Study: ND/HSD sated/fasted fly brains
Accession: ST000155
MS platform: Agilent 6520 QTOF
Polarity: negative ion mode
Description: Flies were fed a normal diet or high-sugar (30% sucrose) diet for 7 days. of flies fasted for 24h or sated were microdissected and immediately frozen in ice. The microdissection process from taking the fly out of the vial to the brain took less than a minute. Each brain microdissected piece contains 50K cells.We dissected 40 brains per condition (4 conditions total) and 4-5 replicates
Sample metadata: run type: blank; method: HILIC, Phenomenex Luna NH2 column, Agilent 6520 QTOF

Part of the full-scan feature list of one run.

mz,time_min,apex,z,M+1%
983.987,27.59,9.1e2,-,-
374.858,27.59,8.6e2,-,-
272.884,27.59,8.4e2,-,-
521.842,27.59,7.6e2,-,-
623.828,27.59,6.0e2,-,-
492.805,27.60,6.8e2,-,-
353.856,27.62,1.3e3,-,-
726.795,27.62,7.6e2,-,-
648.810,27.62,7.0e2,-,-
430.971,27.62,5.9e2,-,-
177.043,27.64,9.9e2,-,-
708.776,27.64,7.7e2,-,-
332.908,27.64,7.3e2,-,-
209.933,27.65,9.0e2,-,-
613.786,27.67,9.1e2,-,-
726.787,27.67,7.1e2,-,-
491.801,27.69,7.8e2,-,-
762.765,27.69,6.6e2,-,-
465.303,27.69,6.2e2,-,-
350.914,27.69,5.6e2,-,-
212.912,27.70,1.2e3,-,-
116.998,27.70,7.4e2,-,-
337.063,27.72,1.0e3,-,-
193.057,27.72,8.6e2,-,-
459.825,27.74,7.1e2,-,-
227.202,27.74,6.5e2,-,-
382.907,27.74,5.4e2,-,-
275.883,27.75,9.2e2,-,-
494.955,27.75,5.9e2,-,-
331.917,27.75,5.7e2,-,-
247.049,27.77,8.6e2,-,-
176.935,27.77,8.3e2,-,-
192.068,27.77,6.5e2,-,-
417.074,27.77,6.1e2,-,-
177.040,27.79,1.1e3,-,-
374.853,27.79,8.7e2,-,-
431.834,27.80,8.9e2,-,-
350.910,27.80,6.9e2,-,-
345.010,27.80,6.0e2,-,-
287.912,27.82,1.3e3,-,-
